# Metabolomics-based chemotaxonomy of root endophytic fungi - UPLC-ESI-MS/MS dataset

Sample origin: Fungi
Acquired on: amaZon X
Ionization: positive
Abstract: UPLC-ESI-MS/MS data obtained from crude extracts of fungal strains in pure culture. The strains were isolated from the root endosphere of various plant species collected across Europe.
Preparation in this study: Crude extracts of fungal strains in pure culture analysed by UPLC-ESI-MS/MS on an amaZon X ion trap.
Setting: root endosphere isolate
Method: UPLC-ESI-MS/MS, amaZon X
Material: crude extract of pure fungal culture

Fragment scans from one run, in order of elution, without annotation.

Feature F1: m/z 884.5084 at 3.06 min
466.8204 15
675.0070 9
722.9843 11
831.0734 13
848.1090 40
849.1536 52
866.1221 100
866.2950 10
867.2261 60
868.1375 26

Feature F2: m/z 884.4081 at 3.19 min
611.2405 10
767.9893 12
837.9290 9
847.9605 10
848.2433 12
849.2131 17
865.2094 17
866.1698 100
866.3806 18
867.1577 61

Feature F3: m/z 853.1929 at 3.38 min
437.9214 100
438.1000 11
438.9003 19

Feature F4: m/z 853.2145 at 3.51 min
357.4308 6
437.9331 100
438.9435 22
452.8033 6
462.9287 7
658.0721 57
659.0330 27
660.0461 6
713.4280 9
782.9921 7

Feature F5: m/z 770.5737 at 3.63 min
698.1176 100
699.1053 69
700.1127 25
716.0946 28
717.0812 39
718.0345 9
734.0991 35
735.0935 35
752.1255 37
753.0515 17

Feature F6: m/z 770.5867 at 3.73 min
698.0684 99
698.9291 100
700.0333 60
716.0014 50
723.1788 78
734.1758 43
735.1611 51
736.1182 46
752.0818 55
754.1808 79

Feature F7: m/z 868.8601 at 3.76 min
414.1440 27
415.0992 13
437.9201 7
438.8669 8
451.9499 9
452.9395 7
722.4203 100
722.6970 8
723.3458 44
724.3928 20

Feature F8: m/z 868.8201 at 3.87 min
396.2291 4
414.1524 29
415.1613 10
721.4523 4
722.3608 100
722.5487 19
723.4005 62
723.5594 9
724.3521 17
850.4492 5

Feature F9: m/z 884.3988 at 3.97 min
250.8345 12
410.1392 12
810.3180 10
864.4150 35
865.4366 18
866.4553 100
867.4522 81
868.5417 15
882.4818 78
882.7239 11

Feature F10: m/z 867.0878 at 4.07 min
394.1689 7
412.1261 16
413.1689 9
414.1481 17
720.4119 72
721.3790 46
722.4167 100
723.3627 31
848.3962 11
850.4503 15

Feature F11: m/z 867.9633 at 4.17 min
396.1841 5
414.2055 10
722.4467 32
723.4315 15
724.3950 4
850.5261 100
850.7485 23
851.4733 52
851.6436 7
852.4599 16

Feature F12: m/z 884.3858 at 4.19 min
430.0301 10
738.4180 16
846.8676 6
847.2726 6
864.4489 14
866.4853 100
866.7446 6
867.4968 38
868.4352 14
882.4449 61

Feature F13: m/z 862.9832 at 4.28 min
372.0856 18
390.0320 32
408.0757 69
409.1223 17
716.3398 100
717.3423 52
718.3249 14
844.4325 66
845.4344 25
846.4539 16

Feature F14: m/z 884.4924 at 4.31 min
430.1313 18
736.3168 9
738.3832 34
864.4768 63
865.4249 28
866.5103 80
867.4463 36
868.4407 27
882.4736 100
882.7993 16

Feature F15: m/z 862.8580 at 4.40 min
408.0332 34
408.2241 17
409.0157 13
410.0940 23
716.3291 100
717.3611 35
718.3304 45
844.4153 57
845.4577 22
846.4413 28

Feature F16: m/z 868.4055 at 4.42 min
414.1556 15
720.4053 5
721.3983 7
722.4111 43
723.3943 20
850.4575 19
851.4855 8
852.5144 5
866.5020 100
866.6905 9

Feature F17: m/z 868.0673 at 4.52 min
412.1469 5
413.1389 4
414.1000 3
720.4018 13
721.4035 10
722.4169 23
723.4141 8
850.5110 20
851.5144 10
866.5178 100

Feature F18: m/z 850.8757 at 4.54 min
378.0981 5
396.1524 31
397.1707 12
704.3991 100
704.6846 11
705.4348 67
706.3910 20
707.4369 5
822.5132 6
848.3802 4

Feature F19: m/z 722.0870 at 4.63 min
380.1879 4
396.1084 5
398.1859 6
412.1356 5
414.1296 27
415.1420 17
576.2605 100
577.2750 33
704.1412 5
720.3754 16

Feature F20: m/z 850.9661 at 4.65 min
396.0996 42
448.7746 18
490.9601 17
652.0998 22
704.3395 68
704.5005 20
705.3777 100
706.3669 67
706.4968 19
787.1376 24

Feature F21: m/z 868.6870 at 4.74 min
378.1208 25
414.1385 26
415.1664 9
722.4044 100
723.4253 63
724.4113 20
850.4786 43
851.4941 26
866.4959 59
866.6703 9

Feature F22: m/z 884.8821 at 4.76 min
382.1418 11
396.1548 17
412.1505 14
704.4039 38
705.3751 15
852.3981 12
866.4849 100
867.4339 54
868.4736 17
882.4960 17

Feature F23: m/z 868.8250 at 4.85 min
380.1541 20
414.1750 11
722.4182 35
723.4323 22
724.4238 39
725.4281 12
850.5161 59
851.4611 28
852.5271 11
866.4959 100

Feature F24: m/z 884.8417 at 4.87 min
380.1851 39
396.1540 94
397.1176 33
704.4009 39
838.3990 62
839.4444 41
866.4785 100
867.4987 58
868.4179 25
882.4877 70

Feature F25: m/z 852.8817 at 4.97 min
380.2078 3
398.2121 31
399.1707 13
706.4235 100
707.4255 68
708.4087 24
709.4067 5
850.6730 5

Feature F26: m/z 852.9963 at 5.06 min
381.1061 4
398.1474 28
399.1102 10
706.4263 100
707.4076 83
708.4097 24
709.4226 4

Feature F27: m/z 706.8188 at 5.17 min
398.2036 33
399.1444 9
400.1539 3
560.2957 100
561.2949 47
562.2902 8

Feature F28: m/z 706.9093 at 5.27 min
380.1575 11
398.0934 26
398.2096 5
399.1367 15
560.2670 100
561.2871 37
562.2781 13

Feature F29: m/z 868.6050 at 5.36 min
398.1694 4
706.3910 8
707.3837 4
720.4459 6
721.4453 5
722.4217 14
723.4515 6
866.5845 100
866.8608 7

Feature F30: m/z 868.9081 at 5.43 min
722.4398 17
723.3701 5
836.4719 68
837.4414 36
838.4719 9
850.4939 100
851.4460 41
851.6027 6
852.4825 13
866.5230 11
